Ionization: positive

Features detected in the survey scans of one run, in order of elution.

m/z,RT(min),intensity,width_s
482.271,3.95,1.5e4,2
603.116,3.95,9.0e4,2
602.865,3.95,8.2e4,2
593.360,3.95,7.2e4,2
489.502,3.95,6.5e4,2
805.139,3.95,5.0e4,1
486.096,3.95,4.7e4,2
606.882,3.95,4.7e4,1
485.897,3.95,4.6e4,2
806.794,3.95,3.6e4,2
489.704,3.95,3.6e4,2
612.349,3.95,2.8e4,1
485.113,3.95,2.7e4,1
486.301,3.95,2.5e4,1
796.492,3.95,2.4e4,1
482.492,3.95,2.3e4,1
482.691,3.95,2.1e4,1
488.516,3.95,2.0e4,2
599.344,3.95,1.8e4,2
809.470,3.95,1.8e4,1
809.147,3.95,1.5e4,1
604.848,3.95,1.2e4,2
486.674,3.95,1.2e4,2
482.889,3.95,1.2e4,1
594.588,3.95,9.0e3,2
700.930,3.95,8.7e3,3
601.625,3.96,1.1e5,2
489.302,3.96,5.9e4,3
609.850,3.96,5.2e4,2
609.597,3.96,5.1e4,2
593.615,3.96,4.1e4,2
609.119,3.96,4.0e4,2
611.098,3.96,3.6e4,2
613.599,3.96,2.7e4,2
498.708,3.96,2.5e4,2
490.080,3.96,2.4e4,2
609.349,3.96,2.0e4,2
491.079,3.96,1.8e4,2
610.350,3.96,1.8e4,2
485.687,3.96,1.3e4,2
613.138,3.96,9.7e4,2
613.872,3.96,9.0e4,2
499.101,3.96,7.8e4,2
494.703,3.96,7.8e4,2
494.904,3.96,7.6e4,2
819.816,3.96,5.7e4,2
821.465,3.96,5.1e4,1
497.320,3.96,5.1e4,2
499.503,3.96,4.9e4,2
490.300,3.96,4.5e4,3
495.104,3.96,4.2e4,2
493.918,3.96,4.1e4,2
495.698,3.96,3.7e4,2
497.119,3.96,3.7e4,2
623.357,3.96,3.5e4,2
491.296,3.96,3.5e4,2
499.882,3.96,2.5e4,2
497.520,3.96,2.5e4,2
811.179,3.96,2.3e4,1
495.480,3.96,2.2e4,2
822.470,3.96,2.1e4,1
495.305,3.96,1.8e4,1
615.852,3.96,1.4e4,2
810.831,3.96,1.3e4,1
825.130,3.96,1.2e4,1
498.105,3.97,1.0e5,2
604.370,3.97,8.6e4,2
620.608,3.97,6.1e4,2
620.858,3.97,6.0e4,2
620.126,3.97,5.4e4,2
604.120,3.97,4.7e4,2
622.103,3.97,3.8e4,1
600.115,3.97,3.7e4,2
624.607,3.97,3.3e4,2
622.357,3.97,3.0e4,1
489.096,3.97,3.0e4,3
493.714,3.97,2.7e4,2
600.365,3.97,2.5e4,3
504.284,3.97,2.3e4,2
620.356,3.97,2.2e4,2
519.310,3.97,2.0e4,1
496.681,3.97,1.3e4,2
786.598,3.97,1.3e4,9
626.858,3.97,1.2e4,1
507.908,3.97,1.2e5,2
625.129,3.97,1.1e5,2
503.710,3.97,1.1e5,2
615.376,3.97,1.0e5,1
507.317,3.97,9.8e4,2
506.127,3.97,9.6e4,2
503.507,3.97,9.1e4,2
625.381,3.97,7.6e4,1
615.627,3.97,7.2e4,2
505.926,3.97,7.0e4,2
502.720,3.97,6.7e4,2
834.490,3.97,6.1e4,2
503.911,3.97,5.8e4,2
506.329,3.97,5.1e4,1
502.517,3.97,4.8e4,2
836.135,3.97,4.7e4,2
497.903,3.97,4.2e4,2
644.872,3.97,4.0e4,2
502.921,3.97,4.0e4,1
634.366,3.97,3.8e4,2
611.372,3.97,3.1e4,1
631.364,3.97,3.0e4,2
496.105,3.97,3.0e4,1
825.840,3.97,2.7e4,3
508.686,3.97,2.4e4,2
492.504,3.97,2.2e4,2
512.090,3.97,2.2e4,2
509.490,3.97,1.6e4,1
515.133,3.98,8.8e4,2
511.325,3.98,7.3e4,2
631.864,3.98,7.3e4,2
516.321,3.98,7.2e4,2
631.612,3.98,7.0e4,2
631.139,3.98,6.6e4,1
508.903,3.98,5.8e4,2
511.725,3.98,5.7e4,1
633.113,3.98,5.7e4,2
633.366,3.98,4.6e4,1
849.167,3.98,4.6e4,2
635.613,3.98,3.7e4,2
850.808,3.98,3.6e4,1
632.362,3.98,2.2e4,2
518.294,3.98,2.1e4,1
505.687,3.98,1.6e4,1
627.361,3.98,1.5e4,3
505.484,3.98,1.5e4,2
492.304,3.98,1.3e4,1
636.135,3.98,1.2e5,2
514.732,3.98,1.1e5,2
635.885,3.98,1.0e5,1
512.316,3.98,1.0e5,2
517.119,3.98,1.0e5,2
511.527,3.98,9.3e4,2
626.634,3.98,7.9e4,2
517.912,3.98,7.9e4,2
512.714,3.98,7.5e4,2
642.867,3.98,7.0e4,2
509.107,3.98,5.8e4,1
644.118,3.98,5.4e4,1
622.124,3.98,5.2e4,2
516.493,3.98,5.1e4,2
641.120,3.98,4.8e4,1
506.709,3.98,4.6e4,2
517.493,3.98,3.7e4,2
646.618,3.98,3.5e4,2
621.878,3.98,3.4e4,2
642.369,3.98,3.1e4,2
513.090,3.98,2.9e4,2
514.291,3.98,2.5e4,1
501.106,3.98,1.9e4,1
647.143,3.99,1.2e5,2
520.129,3.99,9.7e4,2
521.523,3.99,9.6e4,2
525.127,3.99,9.0e4,2
513.513,3.99,7.9e4,2
520.532,3.99,7.0e4,2
525.298,3.99,6.8e4,3
538.109,3.99,6.0e4,1
642.618,3.99,5.7e4,3
864.176,3.99,5.2e4,2
510.114,3.99,5.1e4,2
524.137,3.99,5.0e4,2
536.924,3.99,4.6e4,2
526.298,3.99,4.6e4,2
529.704,3.99,4.4e4,2
864.507,3.99,3.6e4,2
521.897,3.99,3.5e4,2
656.375,3.99,3.4e4,2
501.307,3.99,3.1e4,2
518.694,3.99,2.6e4,1
527.101,3.99,2.3e4,2
638.366,3.99,1.7e4,2
637.641,3.99,8.8e4,2
653.876,3.99,8.4e4,2
653.624,3.99,7.7e4,2
534.107,3.99,6.8e4,2
633.133,3.99,6.4e4,1
653.147,3.99,6.2e4,2
522.521,3.99,5.5e4,2
545.932,3.99,5.5e4,1
878.516,3.99,4.6e4,1
855.525,3.99,3.7e4,2
657.627,3.99,3.6e4,2
653.374,3.99,3.3e4,1
880.497,3.99,3.2e4,2
667.134,3.99,2.8e4,1
531.505,3.99,2.5e4,1
535.905,3.99,2.5e4,2
523.297,3.99,2.3e4,1
523.094,3.99,2.1e4,1
876.863,4.00,1.2e5,2
533.932,4.00,1.2e5,2
529.338,4.00,1.1e5,1
648.647,4.00,1.1e5,1
528.932,4.00,9.3e4,2
657.410,4.00,7.8e4,2
